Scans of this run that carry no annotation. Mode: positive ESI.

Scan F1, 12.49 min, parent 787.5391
{305.1493, 151};
{323.1591, 77};
{361.2174, 117};
{379.2193, 104};
{593.4176, 74};
{594.4235, 69};
{615.3937, 111};
{616.3945, 76};
{705.5392, 119};
{706.5456, 69};
{727.5227, 277};
{728.5383, 146};
{729.5262, 67};
{787.5443, 999}

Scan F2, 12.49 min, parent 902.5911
{285.1090, 89};
{303.1279, 135};
{321.1333, 106};
{331.1200, 200};
{342.1697, 148};
{349.1264, 369};
{367.1404, 91};
{388.1753, 95};
{406.1875, 110};
{842.5726, 153};
{845.5399, 161};
{899.5956, 377};
{900.5920, 430};
{902.5969, 999}

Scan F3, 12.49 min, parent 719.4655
{221.0783, 102};
{256.1292, 75};
{265.0667, 76};
{267.0866, 175};
{607.3456, 117};
{609.3763, 75};
{661.4645, 105};
{662.4730, 85};
{715.5228, 120};
{716.3027, 100};
{716.5262, 145};
{717.2866, 200};
{717.5493, 73};
{719.4733, 999}

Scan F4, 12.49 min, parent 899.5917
{285.1185, 198};
{303.1308, 194};
{331.1128, 185};
{349.1282, 298};
{388.1762, 198};
{406.1903, 262};
{533.3154, 185};
{839.5819, 177};
{840.5754, 209};
{842.5737, 373};
{843.5862, 218};
{845.5442, 165};
{897.6118, 172};
{899.5936, 999}

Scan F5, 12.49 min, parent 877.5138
{349.1206, 100};
{401.2630, 110};
{406.1903, 96};
{445.2918, 151};
{463.3037, 203};
{507.3300, 133};
{518.3206, 101};
{525.2609, 98};
{592.3704, 124};
{599.2557, 97};
{873.5949, 111};
{874.5865, 128};
{875.6072, 170};
{877.5237, 999}

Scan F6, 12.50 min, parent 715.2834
{193.0823, 103};
{294.1402, 91};
{341.1539, 103};
{350.1943, 118};
{424.2677, 135};
{472.2310, 134};
{554.3964, 132};
{607.3448, 135};
{609.2373, 136};
{610.2470, 92};
{628.2781, 176};
{712.5486, 163};
{713.5149, 999};
{715.2913, 389}

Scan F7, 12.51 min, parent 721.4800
{221.0807, 140};
{239.0890, 84};
{249.0723, 145};
{267.0847, 376};
{277.1400, 82};
{279.1584, 143};
{285.0985, 123};
{549.3342, 96};
{557.3505, 100};
{607.3397, 79};
{609.3577, 97};
{659.4368, 88};
{719.4717, 692};
{721.4869, 999}

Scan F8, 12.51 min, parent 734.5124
{123.1239, 66};
{323.1106, 85};
{348.1803, 80};
{492.3331, 261};
{493.3285, 68};
{538.3469, 61};
{562.3740, 97};
{566.3290, 62};
{622.3916, 130};
{623.3928, 71};
{731.5063, 93};
{732.5145, 68};
{732.5722, 100};
{734.5172, 999}

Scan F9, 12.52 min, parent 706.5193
{181.1231, 110};
{251.0957, 100};
{262.1448, 136};
{306.1315, 105};
{308.1534, 155};
{324.1441, 121};
{326.1623, 108};
{420.2700, 103};
{438.2837, 221};
{439.2855, 118};
{517.3607, 159};
{518.3703, 164};
{594.4045, 117};
{706.5210, 999}

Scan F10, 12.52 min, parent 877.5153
{146.1214, 178};
{173.1472, 111};
{388.1761, 112};
{401.2680, 139};
{419.2693, 132};
{463.3010, 195};
{485.2592, 92};
{536.3282, 93};
{569.2833, 93};
{873.5380, 114};
{873.5936, 98};
{874.5892, 189};
{875.5912, 172};
{877.5176, 999}

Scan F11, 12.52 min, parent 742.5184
{136.1100, 87};
{236.1472, 81};
{311.1191, 135};
{429.0940, 85};
{500.2580, 102};
{501.4155, 102};
{519.2627, 102};
{604.7418, 86};
{612.3891, 115};
{630.4007, 366};
{631.3948, 104};
{738.5272, 90};
{738.6352, 83};
{742.5256, 999}

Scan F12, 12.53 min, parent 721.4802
{181.0505, 93};
{221.0812, 197};
{239.0900, 80};
{249.0756, 146};
{265.0734, 94};
{267.0847, 288};
{285.0962, 112};
{335.2178, 82};
{348.1437, 81};
{549.3451, 112};
{607.3502, 179};
{661.4594, 105};
{719.4709, 602};
{721.4841, 999}

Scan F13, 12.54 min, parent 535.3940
{157.0998, 84};
{189.0931, 74};
{243.1776, 89};
{262.2515, 99};
{284.3312, 96};
{396.0478, 87};
{469.3345, 78};
{532.3903, 55};
{532.4365, 123};
{533.3860, 139};
{535.3965, 999}

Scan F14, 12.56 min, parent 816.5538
{259.0966, 310};
{277.1074, 206};
{283.1185, 119};
{287.0907, 125};
{305.1029, 326};
{323.1128, 663};
{324.1147, 209};
{754.5355, 165};
{756.5367, 168};
{759.5053, 319};
{760.5106, 133};
{813.5595, 351};
{814.5524, 478};
{816.5566, 999}

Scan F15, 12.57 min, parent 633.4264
{121.1012, 50};
{131.0919, 55};
{147.1180, 58};
{164.0069, 51};
{409.1915, 85};
{454.1941, 54};
{521.3066, 238};
{522.3096, 93};
{523.3172, 58};
{591.3777, 54};
{594.3046, 52};
{631.4489, 179};
{631.5040, 82};
{633.4335, 999}

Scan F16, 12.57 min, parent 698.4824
{264.2692, 518};
{267.0861, 460};
{285.0978, 378};
{442.3210, 267};
{520.5077, 275};
{589.3824, 270};
{590.3884, 378};
{636.4744, 399};
{637.4871, 291};
{682.5575, 801};
{683.5631, 312};
{695.4807, 267};
{696.4679, 312};
{698.4863, 999}

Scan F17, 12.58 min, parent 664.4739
{216.1358, 62};
{234.1527, 70};
{260.1272, 117};
{278.1402, 121};
{324.1429, 96};
{380.2065, 94};
{390.2673, 57};
{436.2692, 77};
{440.2225, 74};
{550.3747, 60};
{552.3542, 181};
{661.4752, 64};
{662.4958, 119};
{664.4778, 999}

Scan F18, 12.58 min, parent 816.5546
{259.0967, 184};
{277.1073, 147};
{281.1063, 98};
{287.0878, 137};
{305.1013, 274};
{306.1011, 97};
{323.1142, 544};
{647.3777, 128};
{756.5375, 140};
{759.4991, 276};
{760.5024, 99};
{813.5614, 312};
{814.5560, 414};
{816.5598, 999}

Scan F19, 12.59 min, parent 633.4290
{145.1023, 44};
{146.1210, 56};
{265.1712, 46};
{409.1831, 180};
{410.1955, 61};
{521.3060, 350};
{524.3247, 56};
{613.3505, 48};
{630.4092, 53};
{630.4626, 50};
{631.4345, 83};
{631.4688, 150};
{631.5487, 56};
{633.4327, 999}

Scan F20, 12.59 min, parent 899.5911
{163.1099, 230};
{342.1742, 215};
{360.1718, 234};
{370.1637, 274};
{388.1781, 322};
{406.1879, 537};
{563.2264, 725};
{564.2253, 360};
{565.2293, 217};
{619.2910, 361};
{675.3485, 524};
{730.2958, 230};
{897.6215, 489};
{899.6001, 999}

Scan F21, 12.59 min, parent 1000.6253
{153.0530, 82};
{301.1946, 82};
{352.1937, 93};
{398.2012, 105};
{404.1940, 106};
{416.2065, 86};
{425.2341, 91};
{444.2014, 91};
{462.2058, 93};
{940.6049, 95};
{941.6214, 171};
{942.6261, 124};
{997.6663, 83};
{1000.6306, 999}

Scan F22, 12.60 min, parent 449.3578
{141.1103, 8};
{145.1039, 11};
{149.0213, 32};
{166.0828, 7};
{194.1526, 7};
{222.1471, 47};
{223.1540, 14};
{337.2317, 7};
{392.0240, 10};
{446.3564, 9};
{447.3520, 7};
{449.3596, 999}

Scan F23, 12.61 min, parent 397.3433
{97.0635, 44};
{109.0633, 137};
{121.1060, 52};
{123.0750, 67};
{131.0851, 45};
{159.1150, 81};
{161.1314, 77};
{163.1064, 54};
{187.1444, 46};
{223.1296, 55};
{271.2010, 52};
{379.3074, 63};
{380.3388, 50};
{397.3467, 999}

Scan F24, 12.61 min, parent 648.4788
{190.1210, 279};
{226.1216, 114};
{245.1214, 114};
{279.0843, 95};
{286.1408, 452};
{287.1499, 92};
{304.1597, 129};
{360.2181, 104};
{377.3549, 100};
{378.2242, 195};
{379.2366, 149};
{406.2188, 241};
{645.4768, 122};
{648.4828, 999}

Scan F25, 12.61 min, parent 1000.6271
{380.1782, 77};
{381.1896, 63};
{404.2112, 131};
{408.1764, 59};
{416.2046, 149};
{444.1982, 156};
{445.2043, 57};
{462.2172, 59};
{518.2842, 73};
{940.6083, 113};
{941.6188, 123};
{942.6277, 111};
{997.6564, 58};
{1000.6305, 999}

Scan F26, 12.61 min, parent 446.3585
{67.0778, 111};
{100.0429, 125};
{101.1280, 125};
{110.9245, 119};
{146.0677, 110};
{149.0215, 421};
{169.0465, 167};
{185.1166, 290};
{203.1250, 271};
{222.1483, 999};
{316.2562, 119};
{429.3802, 150};
{443.3365, 111};
{446.3598, 409}

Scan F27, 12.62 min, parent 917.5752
{122.0962, 262};
{321.1296, 165};
{551.2634, 999};
{552.2664, 775};
{553.2709, 269};
{639.2785, 319};
{640.2915, 314};
{830.5778, 163};
{855.5947, 145};
{860.5803, 283};
{861.5828, 182};
{914.5900, 698};
{915.6139, 878};
{917.5775, 941}

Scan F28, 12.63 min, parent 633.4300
{249.1145, 42};
{353.2360, 36};
{371.2050, 45};
{372.2188, 29};
{409.1815, 49};
{411.1998, 27};
{521.3079, 195};
{522.3154, 38};
{523.3240, 106};
{524.3242, 30};
{579.3833, 29};
{630.4640, 35};
{631.4335, 75};
{633.4328, 999}

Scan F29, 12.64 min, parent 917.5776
{372.1821, 144};
{418.1923, 177};
{525.2583, 104};
{551.2647, 449};
{552.2695, 371};
{607.2423, 166};
{639.2776, 147};
{731.5114, 120};
{743.4471, 106};
{854.5685, 149};
{913.5834, 108};
{914.5937, 789};
{915.6063, 898};
{917.5779, 999}

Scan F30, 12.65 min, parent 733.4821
{207.1016, 49};
{235.0961, 74};
{279.0871, 111};
{280.0894, 49};
{297.0970, 60};
{509.2368, 41};
{561.3372, 88};
{621.3615, 160};
{622.3645, 61};
{673.4643, 83};
{674.4754, 46};
{730.5196, 73};
{731.5245, 55};
{733.4857, 999}

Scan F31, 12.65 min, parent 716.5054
{267.1502, 118};
{335.2177, 339};
{336.2207, 132};
{391.2767, 137};
{408.2276, 149};
{409.2293, 88};
{436.2231, 396};
{437.2259, 116};
{463.2990, 90};
{519.3642, 148};
{712.4621, 89};
{713.5179, 176};
{714.5241, 127};
{716.5074, 999}

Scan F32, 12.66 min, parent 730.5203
{207.1006, 266};
{233.0803, 157};
{235.0971, 333};
{251.0916, 225};
{279.0863, 999};
{297.0965, 315};
{353.1572, 167};
{509.2336, 158};
{561.3397, 403};
{621.3615, 634};
{673.4661, 593};
{674.4675, 252};
{728.5098, 250};
{730.5231, 831}

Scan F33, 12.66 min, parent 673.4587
{146.1164, 268};
{269.2086, 98};
{431.2096, 87};
{449.2159, 168};
{450.2372, 89};
{510.2438, 96};
{517.3650, 99};
{561.3308, 360};
{562.3425, 137};
{601.2249, 87};
{670.4911, 93};
{671.1823, 115};
{671.5038, 140};
{673.4620, 999}

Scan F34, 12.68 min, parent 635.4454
{311.1909, 25};
{347.1177, 23};
{353.2254, 54};
{409.1854, 52};
{411.1983, 58};
{521.3101, 79};
{522.3065, 50};
{523.3245, 119};
{524.3223, 68};
{525.3250, 34};
{632.5140, 30};
{632.9659, 28};
{633.4368, 550};
{635.4509, 999}

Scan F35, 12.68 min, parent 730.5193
{207.1016, 321};
{233.0801, 175};
{235.0966, 358};
{261.0759, 195};
{279.0870, 999};
{297.0967, 305};
{561.3416, 438};
{562.3407, 167};
{617.4020, 141};
{618.4016, 142};
{621.3604, 386};
{673.4641, 473};
{674.4684, 279};
{730.5200, 720}

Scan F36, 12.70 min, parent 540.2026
{116.0544, 117};
{163.1147, 61};
{172.1143, 376};
{231.0883, 65};
{372.0159, 61};
{523.2786, 72};
{537.2403, 44};
{537.4163, 49};
{537.5047, 60};
{537.6136, 234};
{538.2528, 66};
{538.4758, 46};
{538.6241, 78};
{540.2065, 999}

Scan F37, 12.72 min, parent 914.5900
{326.1734, 51};
{332.1885, 87};
{354.1717, 94};
{360.1829, 104};
{372.1787, 110};
{378.1925, 120};
{400.1759, 83};
{418.1874, 224};
{551.2712, 54};
{794.5579, 50};
{854.5781, 169};
{855.5828, 88};
{856.5919, 103};
{914.5985, 999}

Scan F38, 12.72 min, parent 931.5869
{503.2470, 286};
{504.2471, 211};
{565.2543, 359};
{593.2764, 373};
{606.2443, 211};
{607.2548, 366};
{608.2551, 194};
{653.2998, 551};
{799.5480, 182};
{885.5578, 421};
{928.6108, 163};
{929.5969, 186};
{929.6405, 338};
{931.5967, 999}

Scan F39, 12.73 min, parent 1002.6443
{347.1545, 112};
{358.2013, 94};
{386.1905, 103};
{398.1999, 117};
{422.2181, 94};
{426.1925, 117};
{444.2065, 117};
{747.5303, 107};
{882.6127, 132};
{940.5984, 96};
{941.6424, 104};
{942.6383, 176};
{1000.6348, 464};
{1002.6495, 999}

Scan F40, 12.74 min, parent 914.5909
{332.1817, 77};
{354.1661, 67};
{360.1812, 84};
{378.1903, 116};
{400.1741, 98};
{418.1857, 159};
{419.1910, 62};
{551.2731, 63};
{804.4890, 63};
{854.5749, 149};
{855.5825, 83};
{856.5944, 166};
{911.6346, 102};
{914.5959, 999}

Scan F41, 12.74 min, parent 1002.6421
{207.1329, 100};
{350.1888, 104};
{386.1971, 90};
{404.2081, 152};
{426.1926, 102};
{444.2000, 139};
{464.2203, 123};
{941.6325, 114};
{942.6260, 189};
{943.6304, 122};
{998.6777, 133};
{999.6307, 135};
{1000.6317, 517};
{1002.6511, 999}

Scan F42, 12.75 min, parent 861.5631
{118.1243, 96};
{146.1177, 120};
{150.1244, 108};
{288.1878, 94};
{333.1044, 74};
{689.4274, 185};
{690.4186, 144};
{749.4289, 75};
{801.5463, 134};
{802.5371, 107};
{857.6141, 102};
{858.6028, 143};
{859.6134, 161};
{861.5656, 999}

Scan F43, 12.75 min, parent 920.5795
{303.1242, 124};
{314.1743, 132};
{321.1323, 110};
{333.1874, 112};
{360.1797, 124};
{378.1908, 160};
{381.1515, 172};
{551.2690, 140};
{857.6017, 141};
{858.5970, 105};
{916.6130, 991};
{917.6139, 999};
{918.6174, 382};
{920.5923, 258}

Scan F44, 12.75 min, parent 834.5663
{122.0959, 284};
{277.1044, 137};
{295.1169, 161};
{334.1619, 173};
{335.1644, 140};
{463.3049, 116};
{770.5559, 112};
{771.5565, 118};
{773.5143, 154};
{830.5780, 632};
{831.4523, 108};
{831.4908, 112};
{831.5796, 999};
{832.5805, 374}

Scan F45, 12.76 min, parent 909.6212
{344.1877, 323};
{349.1728, 314};
{354.1700, 371};
{358.1601, 362};
{360.1712, 378};
{372.1778, 388};
{378.1946, 592};
{379.2027, 333};
{415.2256, 340};
{418.1832, 871};
{572.3976, 429};
{854.5741, 999};
{906.5775, 362};
{909.6265, 903}

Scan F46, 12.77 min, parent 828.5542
{288.1569, 64};
{295.1170, 61};
{302.1766, 70};
{306.1704, 80};
{334.1647, 170};
{335.1701, 64};
{374.1600, 138};
{656.4131, 101};
{716.4321, 66};
{718.4454, 66};
{768.5336, 184};
{769.5422, 83};
{770.5501, 149};
{828.5598, 999}

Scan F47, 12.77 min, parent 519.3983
{107.0793, 28};
{237.1457, 47};
{298.3459, 32};
{320.1418, 48};
{322.1422, 45};
{332.1437, 29};
{334.1392, 46};
{366.1277, 110};
{367.1335, 41};
{368.1267, 41};
{369.1279, 38};
{517.3711, 77};
{517.4194, 41};
{519.4006, 999}

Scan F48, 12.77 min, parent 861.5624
{146.1166, 90};
{158.0995, 103};
{293.1730, 84};
{351.1093, 83};
{488.2249, 72};
{577.2963, 80};
{689.4208, 247};
{690.4353, 109};
{801.5505, 195};
{802.5458, 179};
{858.5964, 230};
{859.5580, 132};
{859.6152, 192};
{861.5734, 999}

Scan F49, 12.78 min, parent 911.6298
{354.1684, 275};
{360.1819, 683};
{378.1895, 445};
{418.1847, 461};
{436.1982, 254};
{477.3196, 325};
{478.3250, 252};
{551.2529, 265};
{572.3923, 390};
{854.5771, 671};
{855.5773, 577};
{856.5881, 584};
{909.6336, 309};
{911.6332, 999}

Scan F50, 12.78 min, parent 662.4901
{308.1811, 46};
{336.1766, 55};
{337.1566, 74};
{338.2106, 50};
{406.2190, 49};
{420.3105, 196};
{421.3043, 111};
{448.3107, 48};
{449.3029, 54};
{550.3641, 191};
{659.4032, 50};
{659.4655, 66};
{660.4642, 48};
{662.4954, 999}

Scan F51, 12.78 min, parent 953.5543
{146.1173, 535};
{525.2094, 250};
{526.2162, 115};
{543.2275, 235};
{555.1910, 158};
{588.2615, 252};
{615.2463, 999};
{616.2494, 560};
{617.2456, 252};
{629.2274, 406};
{630.2272, 241};
{949.6213, 169};
{951.5704, 122};
{953.5606, 620}

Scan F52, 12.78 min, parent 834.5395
{231.0990, 163};
{249.1114, 209};
{277.1057, 351};
{278.1126, 116};
{295.1165, 464};
{296.1200, 149};
{334.1642, 252};
{335.1665, 124};
{773.5207, 176};
{774.5220, 118};
{830.5742, 813};
{831.5788, 999};
{832.5807, 545};
{834.5444, 812}

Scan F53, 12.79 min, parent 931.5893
{503.2441, 201};
{565.2460, 443};
{566.2473, 147};
{566.2778, 133};
{593.2757, 463};
{594.2788, 183};
{606.2465, 120};
{607.2537, 280};
{608.2576, 150};
{653.2957, 429};
{654.2964, 181};
{885.5526, 178};
{929.6418, 150};
{931.5928, 999}

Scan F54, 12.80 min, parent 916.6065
{321.1362, 55};
{354.1698, 56};
{360.1796, 72};
{378.1899, 114};
{418.1899, 46};
{552.2769, 54};
{796.5670, 47};
{854.5670, 56};
{855.5846, 63};
{856.5869, 164};
{857.5901, 83};
{913.6237, 83};
{914.5950, 543};
{916.6125, 999}

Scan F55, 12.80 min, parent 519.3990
{223.0469, 33};
{237.1460, 64};
{270.3153, 54};
{309.1995, 34};
{320.1438, 73};
{332.1409, 32};
{334.1369, 35};
{366.1317, 66};
{367.1326, 54};
{368.1270, 48};
{505.4672, 27};
{516.3704, 31};
{517.3651, 67};
{519.4015, 999}

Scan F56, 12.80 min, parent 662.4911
{206.0420, 50};
{224.0536, 49};
{308.1745, 49};
{337.1650, 87};
{392.2375, 54};
{420.2341, 66};
{420.3084, 117};
{438.2444, 96};
{439.2618, 71};
{550.3676, 100};
{551.3713, 86};
{552.3742, 55};
{659.5303, 62};
{662.4962, 999}

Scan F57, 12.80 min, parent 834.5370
{249.1105, 162};
{259.0926, 107};
{277.1068, 409};
{288.1588, 174};
{295.1181, 443};
{334.1628, 184};
{661.3953, 142};
{719.4480, 111};
{771.5526, 199};
{774.5271, 138};
{830.5713, 816};
{831.5777, 999};
{832.5809, 542};
{834.5438, 720}

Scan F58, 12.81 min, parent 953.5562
{146.1162, 334};
{543.2225, 127};
{544.2451, 118};
{555.1899, 175};
{556.1854, 135};
{586.2050, 206};
{587.2131, 147};
{588.2553, 265};
{615.2457, 999};
{616.2449, 356};
{617.2458, 345};
{629.2249, 326};
{630.2275, 150};
{953.5561, 739}

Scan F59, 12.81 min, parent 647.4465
{190.1232, 21};
{211.0604, 32};
{229.0684, 17};
{286.1451, 26};
{304.1551, 17};
{405.1892, 19};
{423.1996, 48};
{424.2019, 17};
{461.2515, 17};
{535.3252, 213};
{536.3276, 75};
{537.3301, 20};
{591.3854, 20};
{647.4514, 999}

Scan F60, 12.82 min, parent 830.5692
{277.1085, 112};
{295.1181, 182};
{306.1706, 64};
{334.1660, 209};
{352.1750, 91};
{374.1590, 90};
{658.4289, 93};
{719.4514, 61};
{768.5380, 131};
{769.5408, 71};
{770.5525, 160};
{771.5536, 62};
{828.5602, 908};
{830.5765, 999}

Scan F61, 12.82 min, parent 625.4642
{161.0614, 272};
{163.0745, 401};
{179.0716, 352};
{181.0491, 454};
{181.0826, 289};
{191.0668, 201};
{207.0672, 665};
{209.0770, 214};
{235.0610, 274};
{253.0706, 745};
{254.0747, 235};
{309.1325, 999};
{327.1443, 350};
{383.2075, 450}

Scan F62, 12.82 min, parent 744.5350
{122.0976, 161};
{207.1318, 74};
{251.0906, 71};
{460.2695, 91};
{520.2887, 72};
{572.3907, 72};
{575.3552, 87};
{580.2783, 179};
{630.3956, 70};
{632.4159, 87};
{633.4105, 116};
{741.5292, 120};
{742.5214, 404};
{744.5358, 999}

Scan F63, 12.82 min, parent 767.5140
{146.1167, 775};
{147.1230, 135};
{165.0912, 123};
{263.0864, 110};
{543.2733, 249};
{545.2541, 102};
{655.3964, 295};
{657.4050, 110};
{763.5319, 178};
{763.6301, 100};
{764.5222, 156};
{765.4930, 86};
{765.6020, 89};
{767.5192, 999}

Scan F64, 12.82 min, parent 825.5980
{332.1476, 254};
{334.1634, 608};
{352.1731, 361};
{356.1492, 318};
{374.1597, 409};
{477.3174, 485};
{486.3557, 314};
{658.4354, 269};
{718.4566, 247};
{768.5370, 713};
{769.5431, 372};
{770.5538, 587};
{823.5749, 271};
{825.5968, 999}

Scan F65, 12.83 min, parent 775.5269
{146.1184, 137};
{150.1295, 81};
{190.1194, 59};
{319.1137, 59};
{382.2776, 97};
{474.7107, 74};
{551.2852, 81};
{613.2377, 70};
{663.4022, 179};
{664.4509, 78};
{719.5178, 74};
{773.5375, 252};
{773.5797, 171};
{775.5300, 999}

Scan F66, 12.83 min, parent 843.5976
{122.0965, 77};
{193.1349, 77};
{217.1034, 127};
{277.1571, 102};
{295.1592, 79};
{318.1713, 77};
{323.1643, 161};
{537.3531, 79};
{671.4696, 151};
{687.3435, 99};
{783.5752, 306};
{784.5815, 94};
{841.5210, 92};
{843.6046, 999}

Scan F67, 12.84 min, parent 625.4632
{161.0595, 152};
{163.0755, 697};
{181.0489, 643};
{207.0651, 501};
{209.0789, 142};
{213.0763, 298};
{235.0616, 404};
{253.0706, 999};
{309.1352, 921};
{327.1436, 522};
{328.1465, 162};
{340.3660, 166};
{383.2055, 364};
{439.2732, 276}

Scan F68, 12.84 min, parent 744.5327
{205.0864, 82};
{251.0908, 296};
{269.0990, 65};
{520.2852, 94};
{580.2786, 135};
{630.3931, 173};
{631.4031, 92};
{632.4102, 156};
{633.4233, 79};
{687.4800, 96};
{709.3896, 83};
{741.5280, 66};
{742.5241, 531};
{744.5385, 999}

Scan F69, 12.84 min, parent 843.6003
{122.0980, 180};
{217.1065, 318};
{277.1562, 99};
{323.1606, 130};
{324.1429, 119};
{351.1090, 104};
{407.2939, 117};
{649.4759, 123};
{671.4501, 146};
{782.5588, 128};
{783.5811, 425};
{784.5892, 567};
{785.6041, 150};
{843.6125, 999}

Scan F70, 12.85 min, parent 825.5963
{260.1679, 267};
{288.1605, 249};
{306.1705, 318};
{316.1545, 266};
{334.1670, 999};
{352.1790, 526};
{374.1576, 385};
{656.4119, 241};
{658.4312, 507};
{718.4462, 251};
{768.5408, 514};
{769.5500, 219};
{770.5550, 784};
{825.6041, 416}

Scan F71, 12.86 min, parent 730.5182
{248.1261, 72};
{251.0919, 76};
{266.1424, 79};
{294.1343, 241};
{297.0933, 77};
{391.2857, 290};
{392.2795, 109};
{417.2999, 82};
{477.3197, 317};
{478.3230, 107};
{727.5064, 140};
{728.0109, 92};
{728.5162, 72};
{730.5210, 999}

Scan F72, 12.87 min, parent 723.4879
{205.0865, 156};
{251.0897, 612};
{269.1006, 329};
{308.1470, 193};
{381.2260, 256};
{420.2768, 131};
{424.2680, 129};
{499.2432, 542};
{500.2480, 219};
{512.3571, 148};
{611.3685, 165};
{612.3708, 179};
{666.5312, 209};
{723.4933, 999}

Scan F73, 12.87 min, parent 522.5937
{215.1881, 38};
{242.2514, 57};
{270.3154, 31};
{271.3278, 35};
{298.3509, 64};
{332.1528, 38};
{368.1292, 51};
{392.7462, 42};
{435.1830, 28};
{519.3986, 48};
{520.2938, 29};
{520.4243, 49};
{522.5960, 999}

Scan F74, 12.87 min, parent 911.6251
{323.2097, 134};
{330.1649, 166};
{360.1769, 162};
{378.1895, 202};
{387.2281, 160};
{415.2183, 239};
{416.2286, 187};
{477.3194, 279};
{478.3197, 146};
{572.3968, 200};
{739.4950, 200};
{855.6107, 168};
{856.5811, 206};
{911.6347, 999}

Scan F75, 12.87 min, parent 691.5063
{97.1023, 51};
{147.1253, 54};
{181.0498, 60};
{188.1071, 55};
{390.2396, 56};
{391.2570, 70};
{409.2642, 61};
{411.2672, 151};
{521.3866, 82};
{687.5145, 90};
{688.3729, 59};
{688.5073, 81};
{689.5026, 249};
{691.5118, 999}

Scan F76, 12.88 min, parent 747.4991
{205.0860, 120};
{233.0813, 68};
{251.0929, 446};
{252.0955, 74};
{269.1026, 84};
{575.3563, 108};
{576.3630, 44};
{635.3779, 61};
{687.4811, 110};
{688.4884, 42};
{709.3812, 74};
{744.5388, 77};
{745.5421, 65};
{747.5046, 999}

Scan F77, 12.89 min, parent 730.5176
{164.1126, 79};
{251.0869, 124};
{293.1707, 92};
{294.1330, 257};
{295.1371, 83};
{391.2836, 261};
{417.3007, 106};
{477.3199, 168};
{554.4032, 77};
{667.5286, 111};
{727.5226, 122};
{728.0074, 101};
{728.5106, 157};
{730.5234, 999}

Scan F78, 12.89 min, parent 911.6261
{354.1729, 132};
{369.2147, 229};
{387.2267, 204};
{388.2334, 141};
{400.1714, 95};
{415.2260, 230};
{416.2234, 104};
{477.3149, 380};
{478.3250, 143};
{572.3909, 183};
{739.4823, 126};
{747.5067, 96};
{848.6453, 104};
{911.6376, 999}

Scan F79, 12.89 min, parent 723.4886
{177.0902, 160};
{205.0881, 534};
{223.0957, 165};
{233.0815, 284};
{251.0920, 999};
{269.1021, 492};
{381.2273, 455};
{382.2246, 289};
{424.2662, 167};
{499.2426, 660};
{500.2578, 157};
{611.3681, 189};
{666.5289, 279};
{723.4958, 936}

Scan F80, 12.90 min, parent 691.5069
{132.1050, 78};
{184.0838, 97};
{279.1330, 135};
{358.2366, 89};
{391.2600, 147};
{411.2710, 154};
{413.2533, 67};
{521.3908, 100};
{539.4194, 74};
{602.4703, 98};
{688.5032, 96};
{689.5094, 357};
{689.5967, 98};
{691.5137, 999}

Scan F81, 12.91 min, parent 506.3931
{145.0989, 60};
{279.2176, 58};
{305.1430, 62};
{503.4090, 115};
{504.4031, 44};
{506.3968, 999}

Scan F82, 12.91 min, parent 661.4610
{133.0978, 66};
{205.0895, 62};
{221.1950, 66};
{251.0918, 97};
{269.1041, 200};
{270.1118, 63};
{384.2576, 77};
{391.2528, 58};
{477.3230, 60};
{489.3190, 147};
{549.3390, 105};
{658.5064, 86};
{659.4725, 113};
{661.4662, 999}

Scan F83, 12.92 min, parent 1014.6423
{352.1915, 114};
{370.2062, 93};
{398.1985, 117};
{434.2296, 98};
{435.2127, 90};
{476.2281, 138};
{761.5292, 107};
{934.6812, 109};
{954.6481, 148};
{955.6359, 155};
{956.6632, 103};
{1011.6783, 119};
{1012.6216, 89};
{1014.6503, 999}

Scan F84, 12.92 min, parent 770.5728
{146.1167, 444};
{187.0745, 146};
{216.1366, 153};
{251.0953, 185};
{261.0749, 136};
{263.0927, 255};
{269.1051, 204};
{551.2859, 189};
{634.3169, 218};
{663.4098, 641};
{664.4085, 162};
{767.6088, 203};
{768.6160, 172};
{770.5772, 999}

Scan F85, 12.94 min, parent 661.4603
{251.0877, 118};
{269.1008, 253};
{280.1586, 71};
{308.1475, 133};
{320.2066, 87};
{324.1521, 85};
{326.1655, 65};
{395.2129, 84};
{437.2179, 60};
{491.3156, 84};
{549.3412, 100};
{658.4987, 107};
{659.4739, 93};
{661.4666, 999}

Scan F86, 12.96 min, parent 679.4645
{146.9812, 104};
{240.1935, 110};
{307.1094, 105};
{325.1341, 151};
{375.2505, 303};
{376.2573, 98};
{429.0899, 123};
{455.2178, 963};
{456.2213, 191};
{567.3318, 347};
{663.6766, 98};
{677.4470, 199};
{677.4864, 181};
{679.4684, 999}

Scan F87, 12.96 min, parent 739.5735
{233.0787, 312};
{244.1335, 297};
{251.0910, 540};
{262.1447, 316};
{269.1018, 714};
{290.1391, 314};
{306.1310, 297};
{308.1486, 709};
{381.2246, 318};
{438.2872, 272};
{572.3919, 502};
{630.4026, 287};
{632.4116, 270};
{684.5175, 999}

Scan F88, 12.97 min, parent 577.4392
{123.1173, 68};
{147.1204, 37};
{237.1476, 84};
{295.1894, 200};
{333.9662, 40};
{504.5577, 42};
{517.9673, 40};
{535.4047, 68};
{552.4244, 37};
{556.3627, 37};
{574.1765, 66};
{575.1830, 37};
{575.4305, 109};
{577.4426, 999}

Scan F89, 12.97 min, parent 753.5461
{233.0814, 151};
{269.1006, 125};
{289.0673, 192};
{307.0802, 238};
{325.0911, 249};
{381.1561, 252};
{693.3472, 151};
{709.3816, 999};
{710.3860, 756};
{711.3809, 987};
{712.3805, 416};
{749.5120, 435};
{750.5187, 483};
{751.5193, 141}

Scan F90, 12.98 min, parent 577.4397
{205.1210, 15};
{223.1728, 18};
{237.1473, 39};
{251.1645, 15};
{295.1887, 150};
{296.1925, 36};
{535.3964, 50};
{574.1841, 30};
{574.4437, 21};
{574.4851, 43};
{574.5969, 15};
{575.1973, 36};
{575.4289, 77};
{577.4447, 999}

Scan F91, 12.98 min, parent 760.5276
{146.1113, 91};
{175.1444, 91};
{346.1696, 154};
{364.1714, 81};
{436.2668, 98};
{465.2372, 86};
{474.3820, 114};
{535.3167, 83};
{548.3923, 184};
{648.4087, 172};
{649.4039, 209};
{757.5728, 402};
{758.5675, 197};
{760.5323, 999}

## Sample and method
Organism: Cyanobacteria
Acquired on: maXis
Preparation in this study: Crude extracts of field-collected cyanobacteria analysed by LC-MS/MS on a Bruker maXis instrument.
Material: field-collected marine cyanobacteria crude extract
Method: maXis LC-MS/MS
Study: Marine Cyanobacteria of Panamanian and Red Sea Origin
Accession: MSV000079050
